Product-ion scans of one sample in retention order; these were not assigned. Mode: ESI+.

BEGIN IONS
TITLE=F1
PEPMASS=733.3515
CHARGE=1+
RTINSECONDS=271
358.1422 100
505.2137 79
230.0813 73
618.3010 73
247.1081 48
86.0976 32
601.2741 31
341.1153 27
488.1861 23
84.0455 23
276.1395 22
443.1646 21
590.3054 21
120.0824 20
END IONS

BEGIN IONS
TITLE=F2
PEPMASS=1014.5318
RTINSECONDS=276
1014.5287 100
802.4161 60
213.1233 33
395.2296 19
542.2643 16
774.4202 15
655.3485 15
738.4178 14
478.2659 14
296.1606 14
183.1488 13
689.3328 13
278.1503 11
211.1438 9
END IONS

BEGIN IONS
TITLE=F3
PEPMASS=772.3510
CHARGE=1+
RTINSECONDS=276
136.0766 100
313.1174 73
476.1823 59
589.2678 49
86.0968 36
426.2034 34
187.1454 33
279.1006 33
283.1795 30
494.1918 29
561.2734 25
607.2783 25
192.1035 25
311.1741 23
END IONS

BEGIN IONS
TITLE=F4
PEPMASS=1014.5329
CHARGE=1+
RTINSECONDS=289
1014.5298 100
802.4164 63
213.1235 32
655.3486 21
395.2307 19
478.2663 16
542.2656 16
774.4209 16
738.4188 15
689.3331 13
296.1612 13
183.1492 13
367.2338 11
661.3398 11
END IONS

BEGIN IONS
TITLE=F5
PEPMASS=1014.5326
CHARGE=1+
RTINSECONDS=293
1014.5314 100
802.4169 64
213.1237 31
738.4193 18
655.3495 17
395.2310 16
478.2662 16
774.4216 16
296.1614 15
183.1493 15
542.2651 14
689.3334 12
661.3385 11
367.2349 10
END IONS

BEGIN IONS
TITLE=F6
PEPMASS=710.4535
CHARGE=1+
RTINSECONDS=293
89.0609 100
133.0880 59
87.0453 25
177.1152 11
131.0724 6
175.0995 4
284.1299 4
117.0928 3
221.1425 3
514.2966 3
693.4401 2
147.1039 2
END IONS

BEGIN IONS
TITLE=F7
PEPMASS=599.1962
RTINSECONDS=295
463.1796 100
599.1951 16
431.1525 6
403.1590 6
98.0596 4
568.7392 3
316.2265 2
END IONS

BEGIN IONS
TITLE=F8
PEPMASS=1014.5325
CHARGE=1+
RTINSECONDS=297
1014.5320 100
802.4172 66
213.1235 36
395.2307 22
655.3491 18
542.2656 17
478.2668 16
774.4231 16
738.4182 15
296.1610 14
689.3338 13
183.1490 13
710.4249 12
661.3389 11
END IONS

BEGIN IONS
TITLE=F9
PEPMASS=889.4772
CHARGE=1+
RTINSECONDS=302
327.1674 100
212.1035 74
240.1713 33
594.3272 23
450.2368 22
155.0816 15
563.3212 12
535.3271 9
268.1669 8
184.1086 7
167.0820 7
230.1140 6
310.1413 6
393.2153 6
END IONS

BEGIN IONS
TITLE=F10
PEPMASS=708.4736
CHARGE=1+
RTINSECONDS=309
89.0609 100
133.0880 59
87.0453 20
177.1152 13
131.0723 5
147.1039 4
175.0993 4
221.1423 3
101.0611 3
663.4271 3
103.0769 2
283.1805 2
117.0926 2
END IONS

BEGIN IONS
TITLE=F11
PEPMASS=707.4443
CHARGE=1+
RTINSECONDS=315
89.0609 100
133.0880 58
87.0452 26
177.1151 9
131.0722 5
175.0995 3
101.0612 3
566.5225 2
117.0926 2
147.1038 2
END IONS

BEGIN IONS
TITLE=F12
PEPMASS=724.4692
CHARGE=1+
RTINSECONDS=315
89.0609 100
133.0880 66
87.0452 23
177.1152 14
131.0723 5
221.1423 4
147.1038 4
175.0993 3
101.0611 3
707.4553 2
103.0768 2
129.0930 2
END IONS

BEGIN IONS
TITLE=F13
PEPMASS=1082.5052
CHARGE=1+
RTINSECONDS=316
1082.5059 100
583.3498 29
772.3954 27
740.4190 13
800.3901 10
641.3551 10
742.3844 9
137.0942 9
581.3345 6
124.0864 6
712.3734 6
629.3555 6
599.3447 5
643.3710 4
END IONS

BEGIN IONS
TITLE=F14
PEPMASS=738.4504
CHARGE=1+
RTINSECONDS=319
103.0404 100
89.0610 33
133.0880 22
87.0453 17
147.0675 8
131.0724 6
235.1221 5
177.1152 5
207.1264 3
103.0768 3
117.0564 3
191.0948 3
163.0992 3
175.0993 3
END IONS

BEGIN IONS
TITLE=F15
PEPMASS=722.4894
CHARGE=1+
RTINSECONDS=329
89.0609 100
133.0880 63
87.0452 20
177.1151 12
147.1039 7
103.0768 5
101.0612 5
131.0722 5
221.1423 4
191.1311 3
677.4434 3
175.0993 3
235.1584 3
129.0928 3
END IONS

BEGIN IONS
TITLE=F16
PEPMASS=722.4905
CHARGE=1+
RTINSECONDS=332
89.0609 100
133.0880 61
87.0452 18
177.1152 14
131.0723 5
147.1039 4
101.0612 4
191.1310 3
103.0768 3
221.1423 3
175.0993 3
235.1582 2
129.0930 2
END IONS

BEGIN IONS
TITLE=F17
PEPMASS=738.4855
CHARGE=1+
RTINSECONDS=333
89.0615 100
133.0888 58
87.0458 26
89.0546 16
177.1162 14
133.0761 7
147.1048 7
131.0731 6
101.0618 5
103.0775 5
87.0391 4
175.1008 4
221.1440 3
129.0937 2
END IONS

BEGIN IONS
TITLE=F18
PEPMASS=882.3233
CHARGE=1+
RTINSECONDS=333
513.1786 100
415.0954 99
531.1891 79
443.0899 41
397.0850 19
495.1679 19
332.0215 12
398.0688 11
314.9954 5
292.1176 5
468.1577 4
416.0797 3
543.1875 2
442.1054 2
END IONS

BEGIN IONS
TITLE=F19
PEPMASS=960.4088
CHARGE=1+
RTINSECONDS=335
489.2335 100
220.0964 19
353.2177 17
401.1346 11
98.0595 4
217.2019 2
265.1178 2
END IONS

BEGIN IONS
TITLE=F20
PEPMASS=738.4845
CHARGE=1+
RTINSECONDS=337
89.0610 100
133.0880 64
87.0453 19
177.1153 14
147.1040 5
101.0612 5
131.0724 5
221.1424 3
103.0769 3
175.0995 3
191.1311 3
END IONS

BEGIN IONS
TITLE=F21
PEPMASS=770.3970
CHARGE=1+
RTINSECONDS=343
770.3998 100
710.3787 92
613.3261 84
235.1197 31
379.1636 19
640.3355 12
595.3154 8
291.1471 6
208.1337 5
361.1508 5
692.3664 4
577.3028 4
503.2505 4
421.1761 3
END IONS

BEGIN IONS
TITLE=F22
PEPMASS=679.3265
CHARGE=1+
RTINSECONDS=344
679.3278 100
619.3075 57
144.0478 32
549.2648 10
98.0599 8
288.0912 8
208.1340 5
200.0745 4
462.2519 3
158.0635 3
99.0440 3
476.2653 3
268.1552 3
154.0861 3
END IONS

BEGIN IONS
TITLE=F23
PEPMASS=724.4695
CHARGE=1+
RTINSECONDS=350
89.0609 100
133.0880 63
87.0453 30
177.1151 13
101.0612 5
131.0723 5
175.0996 4
221.1423 3
147.1041 3
103.0769 2
END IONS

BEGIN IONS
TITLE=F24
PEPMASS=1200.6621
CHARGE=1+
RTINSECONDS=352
1012.5809 100
1200.6595 80
789.4130 44
318.1443 42
601.3344 41
573.3390 40
488.2495 32
171.0756 29
729.3918 24
460.2553 24
842.4752 23
188.1023 19
899.4971 16
994.5674 16
END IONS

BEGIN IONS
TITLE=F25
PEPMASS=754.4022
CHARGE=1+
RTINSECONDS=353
754.3998 100
694.3793 94
597.3283 63
235.1192 18
579.3177 12
379.1619 12
487.2549 9
624.3389 9
387.1669 8
208.1333 6
676.3694 5
405.1777 5
596.3444 4
89.0595 4
END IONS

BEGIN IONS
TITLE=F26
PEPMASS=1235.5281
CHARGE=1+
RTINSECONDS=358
558.2455 100
559.2488 89
316.2274 48
460.2691 27
317.2305 26
461.2725 24
376.2488 21
442.2590 18
443.2625 16
377.2520 14
540.2351 14
618.2665 13
619.2696 13
268.1544 12
END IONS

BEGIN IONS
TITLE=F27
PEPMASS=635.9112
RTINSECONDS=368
89.0602 100
133.0868 50
87.0445 19
177.1136 12
147.1026 11
103.0760 10
90.0636 9
101.0603 8
134.0902 7
131.0713 4
80.0548 3
117.0917 3
191.1294 3
102.0680 3
END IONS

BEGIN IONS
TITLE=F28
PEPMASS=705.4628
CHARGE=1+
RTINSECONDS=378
89.0610 100
133.0881 47
564.5186 34
87.0453 20
147.1040 14
101.0612 14
103.0769 12
177.1153 6
191.1311 4
95.0870 4
81.0710 3
563.5153 3
131.0724 3
129.0930 3
END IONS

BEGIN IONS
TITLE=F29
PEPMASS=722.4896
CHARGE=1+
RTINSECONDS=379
89.0610 100
133.0880 58
147.1039 19
87.0453 17
101.0612 13
103.0769 13
177.1153 9
191.1311 8
131.0723 4
235.1584 3
129.0931 3
205.1471 2
END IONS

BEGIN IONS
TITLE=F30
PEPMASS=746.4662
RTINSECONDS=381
89.0608 100
86.0975 67
133.0879 59
284.1659 56
87.0452 29
746.4583 18
484.2855 16
177.1150 15
173.1315 14
296.2026 14
605.5515 14
415.2637 13
597.3732 12
466.2742 12
END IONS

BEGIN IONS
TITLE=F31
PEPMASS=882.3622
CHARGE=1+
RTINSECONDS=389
802.4133 100
641.3616 73
581.3401 34
784.4018 11
133.0868 10
511.2969 4
347.1379 4
742.3923 3
147.1024 2
177.1137 2
END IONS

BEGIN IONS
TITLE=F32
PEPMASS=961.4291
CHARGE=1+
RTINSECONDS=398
295.0938 100
901.4069 19
268.1543 12
442.2593 11
313.1043 9
502.2789 6
208.1330 6
883.3987 4
120.0439 4
176.0563 4
128.1066 3
889.5311 3
98.0596 3
316.2274 2
END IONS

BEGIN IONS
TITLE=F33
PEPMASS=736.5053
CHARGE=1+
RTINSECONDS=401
89.0610 100
133.0881 48
103.0769 22
87.0453 21
101.0612 19
147.1040 19
191.1313 8
692.3875 7
177.1153 7
205.1473 5
235.1585 4
145.0883 3
129.0931 3
161.1200 3
END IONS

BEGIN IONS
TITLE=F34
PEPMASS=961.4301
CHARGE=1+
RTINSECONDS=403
295.0936 100
901.4124 19
313.1042 8
268.1541 8
442.2595 8
208.1324 5
120.0435 5
502.2805 4
883.4005 4
903.5516 4
542.1459 3
176.0561 3
857.4222 2
154.0853 2
END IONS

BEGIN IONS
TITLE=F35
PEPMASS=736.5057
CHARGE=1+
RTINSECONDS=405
89.0610 100
133.0880 45
87.0453 21
103.0769 18
147.1039 18
101.0612 17
90.0643 11
177.1152 7
134.0913 7
191.1311 6
148.1074 5
131.0724 4
104.0802 3
205.1470 3
END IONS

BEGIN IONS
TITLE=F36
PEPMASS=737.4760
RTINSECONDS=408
89.0609 100
133.0880 56
87.0453 22
177.1152 12
147.1039 10
103.0768 9
101.0611 8
90.0643 7
134.0913 5
131.0722 4
191.1311 4
117.0928 4
221.1423 3
129.0929 3
END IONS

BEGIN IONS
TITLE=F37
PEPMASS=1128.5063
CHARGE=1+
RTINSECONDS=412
443.1751 100
531.1907 95
503.1959 83
532.1982 61
591.2134 53
316.2268 44
413.1649 28
504.2039 28
501.1801 22
592.2208 19
360.1241 18
430.1669 16
371.1538 15
415.1798 14
END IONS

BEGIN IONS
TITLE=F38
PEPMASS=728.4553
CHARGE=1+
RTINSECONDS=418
86.0976 100
284.1660 82
296.2025 30
173.1313 30
256.1702 30
466.2746 26
201.1268 23
266.1549 22
397.2531 17
448.2648 17
238.1594 17
597.3721 17
314.2131 16
484.2857 16
END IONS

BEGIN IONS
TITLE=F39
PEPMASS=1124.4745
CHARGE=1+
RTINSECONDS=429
500.1691 100
530.1806 92
499.1649 75
590.2021 71
372.1254 52
560.1915 46
432.1470 45
373.1322 34
318.2062 34
529.1747 33
531.1857 30
482.1608 27
559.1859 26
501.1754 25
END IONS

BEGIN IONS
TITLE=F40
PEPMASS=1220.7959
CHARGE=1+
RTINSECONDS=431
133.0867 100
177.1133 22
1220.7997 21
147.1024 10
131.0710 7
191.1291 7
221.1401 6
129.0917 6
175.0979 6
235.1560 4
279.1828 3
127.0763 3
117.0914 3
173.1183 3
END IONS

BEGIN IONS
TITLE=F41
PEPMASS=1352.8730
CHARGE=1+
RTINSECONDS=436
133.0867 100
1352.8834 26
177.1134 25
131.0710 9
147.1027 8
175.0979 7
221.1405 7
129.0918 6
191.1294 6
127.0760 5
283.1786 4
235.1562 3
279.1830 3
219.1247 2
END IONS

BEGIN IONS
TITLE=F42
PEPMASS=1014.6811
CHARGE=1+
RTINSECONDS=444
133.0869 100
147.1027 27
101.0603 18
1014.6842 18
177.1136 17
103.0760 15
191.1295 12
129.0919 7
235.1565 6
131.0712 6
175.0982 4
249.1721 4
221.1404 4
145.0871 3
END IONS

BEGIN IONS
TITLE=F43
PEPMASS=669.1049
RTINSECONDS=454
89.0602 100
133.0868 62
87.0445 32
177.1136 21
80.0548 9
102.0681 8
90.0635 8
134.0903 6
101.0603 6
117.0917 5
131.0711 5
129.0918 5
124.0814 4
221.1402 3
END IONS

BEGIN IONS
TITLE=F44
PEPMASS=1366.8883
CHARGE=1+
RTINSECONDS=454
133.0868 100
1366.8971 26
177.1136 21
147.1027 9
175.0979 7
131.0712 7
191.1294 7
221.1409 7
129.0918 6
127.0761 4
235.1562 4
283.1791 4
239.1518 3
279.1833 3
END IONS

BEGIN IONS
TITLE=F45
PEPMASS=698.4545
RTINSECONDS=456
89.0608 100
133.0878 54
87.0452 33
177.1149 15
102.0689 9
101.0611 7
90.0642 7
134.0913 5
124.0823 5
129.0927 5
131.0722 4
117.0924 4
221.1420 3
88.0487 3
END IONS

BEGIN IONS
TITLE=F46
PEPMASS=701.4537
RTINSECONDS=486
89.0609 100
133.0879 62
87.0452 37
177.1151 20
102.0689 10
101.0611 9
117.0926 7
221.1422 6
129.0930 6
124.0823 6
131.0722 5
90.0643 5
85.0661 4
147.1039 4
END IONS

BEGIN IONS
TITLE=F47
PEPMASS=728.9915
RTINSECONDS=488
89.0609 100
133.0880 57
87.0452 34
177.1151 13
101.0611 12
103.0404 12
147.1038 8
103.0768 7
129.0930 6
90.0643 5
191.1311 5
117.0926 5
131.0723 5
102.0690 4
END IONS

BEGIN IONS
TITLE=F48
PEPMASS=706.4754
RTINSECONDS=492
89.0609 100
133.0879 56
87.0452 33
177.1151 16
101.0611 11
147.1038 8
129.0930 8
102.0689 6
103.0768 6
87.0634 5
191.1311 5
85.0659 5
117.0927 5
131.0722 4
END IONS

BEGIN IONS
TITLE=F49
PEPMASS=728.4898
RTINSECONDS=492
89.0614 100
133.0887 60
87.0457 31
89.0545 16
177.1161 15
101.0617 12
129.0938 9
133.0760 8
147.1048 7
191.1322 6
103.0774 6
85.0664 6
87.0390 5
117.0936 5
END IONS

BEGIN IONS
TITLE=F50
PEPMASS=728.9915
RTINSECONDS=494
89.0609 100
133.0879 59
87.0452 31
177.1151 13
101.0611 11
147.1038 7
129.0929 6
191.1310 6
90.0643 5
103.0768 5
85.0659 5
117.0926 5
87.0635 5
134.0913 5
END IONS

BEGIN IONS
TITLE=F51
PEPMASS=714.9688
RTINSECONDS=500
89.0615 100
133.0888 55
87.0458 36
177.1163 18
89.0546 15
102.0696 12
101.0618 9
124.0833 8
133.0762 7
117.0935 7
129.0938 6
87.0391 6
146.0971 5
131.0731 5
END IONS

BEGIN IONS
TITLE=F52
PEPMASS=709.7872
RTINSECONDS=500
89.0609 100
133.0880 53
87.0453 38
177.1153 11
102.0690 10
101.0612 9
124.0825 6
90.0643 5
117.0927 5
131.0722 5
129.0929 4
134.0915 4
85.0660 3
103.0769 3
END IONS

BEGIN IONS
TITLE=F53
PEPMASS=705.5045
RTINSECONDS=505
89.0615 100
133.0887 56
460.2811 53
87.0458 44
186.2259 22
89.0546 16
177.1162 16
442.2706 13
101.0618 12
318.2144 12
154.0897 10
102.0696 9
98.0621 8
129.0938 8
END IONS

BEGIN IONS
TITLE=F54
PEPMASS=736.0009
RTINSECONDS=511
89.0609 100
133.0880 56
87.0453 31
177.1152 14
101.0612 12
147.1039 7
129.0930 7
103.0768 6
85.0660 5
191.1309 5
102.0690 5
90.0643 5
134.0914 4
87.0635 4
END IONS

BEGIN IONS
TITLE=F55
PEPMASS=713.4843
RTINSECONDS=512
89.0609 100
133.0880 56
87.0453 33
177.1152 15
101.0612 11
102.0690 8
129.0929 7
147.1039 6
87.0635 5
103.0769 5
124.0826 5
85.0660 5
131.0723 4
117.0928 4
END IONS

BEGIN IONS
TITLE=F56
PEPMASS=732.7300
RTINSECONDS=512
89.0609 100
133.0880 61
87.0452 39
177.1152 20
102.0690 11
101.0611 10
124.0824 7
129.0930 7
117.0927 6
85.0660 5
221.1425 5
131.0723 5
90.0643 5
109.0769 4
END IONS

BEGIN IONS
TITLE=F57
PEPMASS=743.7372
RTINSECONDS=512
89.0610 100
133.0881 59
87.0453 38
177.1153 19
102.0691 12
101.0613 9
129.0930 7
124.0826 7
117.0928 6
131.0724 5
85.0660 5
221.1425 4
146.0961 4
90.0644 4
END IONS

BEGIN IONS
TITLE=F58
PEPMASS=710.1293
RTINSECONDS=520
89.0610 100
133.0881 54
87.0453 37
177.1152 16
102.0691 11
101.0612 11
129.0930 7
124.0826 5
147.1040 5
117.0929 5
85.0660 5
87.0635 5
131.0723 4
134.0914 4
END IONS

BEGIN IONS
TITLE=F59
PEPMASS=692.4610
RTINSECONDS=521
89.0602 100
133.0868 61
87.0445 38
177.1135 19
101.0602 12
102.0681 9
80.0548 9
129.0918 7
90.0635 6
117.0917 5
147.1029 5
134.0902 5
85.0652 5
131.0711 5
END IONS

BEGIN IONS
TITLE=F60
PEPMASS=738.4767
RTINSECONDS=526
89.0609 100
133.0880 52
87.0452 34
101.0611 12
177.1151 11
102.0689 8
129.0928 5
117.0927 5
90.0644 5
131.0722 4
147.1039 4
124.0826 4
85.0659 3
103.0768 3
END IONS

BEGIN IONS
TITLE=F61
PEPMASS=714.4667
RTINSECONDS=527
89.0609 100
133.0879 53
87.0452 36
101.0611 15
177.1152 15
102.0690 8
147.1038 7
129.0929 6
85.0659 5
87.0634 5
103.0768 5
124.0825 4
117.0927 4
131.0721 4
END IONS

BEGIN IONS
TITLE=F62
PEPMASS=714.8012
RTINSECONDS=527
89.0609 100
133.0880 54
87.0452 38
177.1150 16
101.0611 15
102.0689 10
147.1039 7
87.0634 6
129.0929 6
117.0925 6
131.0723 5
124.0825 5
85.0659 4
103.0769 4
END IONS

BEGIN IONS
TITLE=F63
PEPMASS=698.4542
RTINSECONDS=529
89.0609 100
133.0880 53
87.0452 34
177.1151 17
101.0611 12
102.0689 10
129.0929 7
147.1037 5
85.0659 5
103.0767 5
124.0825 5
117.0926 5
90.0643 4
134.0914 4
END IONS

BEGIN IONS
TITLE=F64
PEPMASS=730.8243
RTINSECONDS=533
89.0609 100
133.0879 57
87.0452 39
101.0611 16
177.1151 16
129.0929 10
147.1038 7
102.0690 7
85.0659 7
191.1310 6
103.0769 6
87.0634 6
131.0723 5
117.0926 5
END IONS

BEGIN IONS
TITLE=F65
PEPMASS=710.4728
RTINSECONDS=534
89.0609 100
133.0880 58
87.0452 36
177.1151 16
101.0611 15
129.0930 9
102.0689 8
147.1039 7
85.0660 6
87.0635 6
103.0768 5
191.1309 5
117.0927 5
131.0722 5
END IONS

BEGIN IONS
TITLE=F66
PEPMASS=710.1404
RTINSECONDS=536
89.0609 100
133.0879 58
87.0452 35
177.1152 18
101.0611 16
102.0690 10
129.0928 9
147.1037 8
85.0659 6
87.0634 6
103.0767 5
109.0769 5
191.1312 5
131.0722 4
END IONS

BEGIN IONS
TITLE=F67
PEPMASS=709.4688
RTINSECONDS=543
89.0615 100
133.0887 58
87.0458 38
101.0618 17
89.0545 16
177.1162 16
129.0938 8
147.1049 8
102.0697 7
103.0774 7
133.0761 7
87.0640 6
87.0391 6
191.1322 6
END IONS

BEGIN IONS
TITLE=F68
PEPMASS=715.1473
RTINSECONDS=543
89.0609 100
133.0879 56
87.0452 36
101.0611 19
177.1151 16
129.0929 10
147.1039 8
103.0767 6
191.1309 6
85.0659 6
102.0690 6
87.0635 5
173.1202 5
117.0926 5
END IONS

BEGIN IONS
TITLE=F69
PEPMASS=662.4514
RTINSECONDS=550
89.0602 100
133.0869 55
87.0446 35
101.0604 17
177.1137 17
129.0918 9
147.1027 9
103.0760 8
102.0681 7
85.0652 7
87.0628 7
191.1295 6
90.0636 5
80.0549 5
END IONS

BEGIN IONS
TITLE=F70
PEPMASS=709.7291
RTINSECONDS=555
89.0614 100
133.0887 57
87.0457 35
177.1160 19
101.0617 17
89.0545 14
129.0937 10
147.1047 8
191.1322 8
85.0664 7
102.0695 7
103.0774 6
87.0639 5
87.0390 5
END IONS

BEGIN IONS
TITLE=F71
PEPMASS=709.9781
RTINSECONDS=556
89.0609 100
133.0880 59
87.0452 36
101.0611 18
177.1151 16
147.1038 9
129.0929 9
102.0690 8
85.0659 7
191.1308 6
87.0635 6
103.0767 6
117.0926 5
124.0823 5
END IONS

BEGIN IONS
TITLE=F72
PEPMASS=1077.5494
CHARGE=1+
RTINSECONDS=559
1077.5475 100
1017.5269 51
957.5059 41
887.4643 31
817.4238 27
556.2528 7
947.4850 7
790.4133 4
626.2924 3
412.2118 3
133.0862 2
516.2256 2
482.2466 2
354.2054 2
END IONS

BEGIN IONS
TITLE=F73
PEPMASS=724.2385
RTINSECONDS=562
89.0609 100
133.0880 54
87.0452 38
101.0611 19
177.1152 16
147.1039 9
129.0929 9
103.0768 8
191.1309 7
85.0659 6
102.0690 6
109.0769 5
87.0634 5
173.1200 4
END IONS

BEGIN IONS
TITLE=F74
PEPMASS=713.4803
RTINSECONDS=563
89.0615 100
133.0888 56
87.0458 37
101.0618 18
89.0546 15
177.1161 15
147.1048 9
129.0938 8
133.0762 7
103.0775 7
191.1322 7
85.0665 6
87.0391 6
87.0640 5
END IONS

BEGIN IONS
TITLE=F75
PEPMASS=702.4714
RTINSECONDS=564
89.0609 100
133.0880 56
87.0453 38
101.0612 18
177.1152 17
147.1039 10
129.0930 9
103.0769 8
85.0660 7
191.1310 7
87.0634 6
102.0690 6
109.0769 5
90.0643 5
END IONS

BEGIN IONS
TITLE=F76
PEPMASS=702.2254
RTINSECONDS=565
89.0609 100
133.0880 51
87.0452 36
101.0611 18
177.1151 16
147.1039 12
129.0930 10
103.0768 8
191.1311 8
85.0660 7
117.0927 6
102.0690 5
109.0768 5
87.0634 5
END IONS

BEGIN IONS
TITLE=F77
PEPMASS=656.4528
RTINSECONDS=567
89.0602 100
133.0868 52
87.0445 36
101.0603 26
147.1027 14
177.1138 13
103.0760 13
129.0919 11
87.0627 10
191.1294 10
85.0652 9
173.1188 5
109.0761 5
94.0706 4
END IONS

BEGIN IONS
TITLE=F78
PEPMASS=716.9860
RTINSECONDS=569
89.0610 100
133.0881 55
87.0453 33
101.0612 20
177.1153 16
147.1040 10
129.0930 8
85.0660 8
103.0770 7
191.1312 7
102.0691 6
87.0635 6
109.0770 5
117.0928 5
END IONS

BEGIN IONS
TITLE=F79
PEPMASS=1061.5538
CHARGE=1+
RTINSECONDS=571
1061.5537 100
1001.5327 45
941.5118 29
871.4698 17
556.2512 14
626.2929 10
801.4285 8
839.4796 7
412.2097 5
686.3140 5
931.4910 5
482.2503 4
769.4382 4
338.2083 4
END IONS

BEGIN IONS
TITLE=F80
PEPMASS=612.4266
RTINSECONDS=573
89.0602 100
133.0868 54
87.0445 37
101.0603 28
147.1026 17
103.0760 15
177.1136 14
129.0919 11
191.1293 10
87.0627 10
85.0652 10
80.0548 6
173.1188 5
102.0680 5
END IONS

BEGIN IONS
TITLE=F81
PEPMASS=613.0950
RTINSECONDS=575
89.0602 100
133.0868 52
87.0445 38
101.0603 28
103.0759 15
147.1025 15
177.1136 14
129.0918 12
191.1294 10
85.0653 8
90.0635 7
87.0627 7
80.0548 7
205.1451 5
END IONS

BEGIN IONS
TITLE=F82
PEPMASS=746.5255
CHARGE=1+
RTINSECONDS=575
131.0723 100
103.0768 33
89.0609 23
133.0879 13
605.5515 10
117.0928 8
87.0452 8
175.1358 4
115.0771 4
189.1152 4
85.0660 3
101.0612 3
177.1152 3
247.1586 2
END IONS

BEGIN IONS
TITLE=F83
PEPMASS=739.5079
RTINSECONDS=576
89.0610 100
133.0881 48
87.0453 37
101.0613 24
147.1040 16
103.0769 14
129.0931 13
177.1153 12
191.1312 10
85.0660 8
87.0636 6
94.0716 4
90.0643 4
109.0771 4
END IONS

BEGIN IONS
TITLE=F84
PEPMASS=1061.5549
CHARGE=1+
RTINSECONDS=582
941.5157 100
1061.5588 78
1001.5363 35
626.2957 5
556.2863 3
871.4736 3
END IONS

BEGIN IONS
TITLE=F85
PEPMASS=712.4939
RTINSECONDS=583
89.0609 100
133.0879 69
177.1151 34
87.0452 31
221.1422 17
102.0689 15
155.1015 10
199.1285 8
124.0825 8
117.0926 7
176.1310 7
101.0610 6
220.1582 5
131.0723 5
END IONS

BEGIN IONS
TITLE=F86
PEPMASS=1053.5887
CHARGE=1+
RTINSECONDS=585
993.5768 100
979.5606 94
208.1352 50
318.2101 43
442.2639 34
919.5426 30
316.2302 30
282.1734 28
268.1580 27
154.0875 26
604.3181 26
602.3396 22
110.0971 22
460.2731 19
END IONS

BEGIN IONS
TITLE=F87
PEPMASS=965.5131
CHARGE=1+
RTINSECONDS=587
495.2539 100
496.2565 64
494.2504 61
435.2335 50
434.2302 36
436.2365 24
939.5248 10
133.0850 7
819.4818 7
879.5016 4
789.4695 3
177.1112 2
END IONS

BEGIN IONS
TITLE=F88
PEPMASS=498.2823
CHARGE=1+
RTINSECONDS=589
438.2668 100
498.2881 68
98.0606 17
340.1919 15
89.0602 13
398.2735 8
420.2560 8
378.2449 7
133.0869 7
368.2236 6
416.2852 5
154.0872 5
208.1350 5
400.2138 4
END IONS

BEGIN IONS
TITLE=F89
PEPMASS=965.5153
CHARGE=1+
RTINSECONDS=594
495.2541 100
496.2567 64
494.2508 62
435.2337 58
434.2303 43
436.2364 30
819.4820 26
939.5238 18
879.5026 14
907.4982 9
789.4718 7
818.4789 6
417.2226 2
413.2524 2
END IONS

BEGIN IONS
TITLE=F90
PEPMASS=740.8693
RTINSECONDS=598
89.0609 100
176.1310 69
133.0878 64
220.1583 53
87.0452 48
264.1854 43
132.1039 41
85.1023 33
177.1151 32
308.2125 21
117.0926 21
102.0690 18
114.0930 16
124.0824 14
END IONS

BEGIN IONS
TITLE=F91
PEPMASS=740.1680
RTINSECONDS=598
89.0609 100
133.0880 71
177.1151 41
87.0453 36
102.0690 22
176.1311 21
220.1583 21
221.1425 18
124.0825 16
199.1286 16
117.0928 15
264.1855 13
155.1016 12
132.1039 11
END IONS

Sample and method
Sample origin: Burkholderia
MS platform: Orbitrap ID-X
Preparation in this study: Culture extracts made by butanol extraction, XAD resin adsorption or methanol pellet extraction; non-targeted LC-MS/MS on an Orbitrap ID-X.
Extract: XAD resin
Medium: M9
Method: Orbitrap ID-X LC-MS/MS
Project: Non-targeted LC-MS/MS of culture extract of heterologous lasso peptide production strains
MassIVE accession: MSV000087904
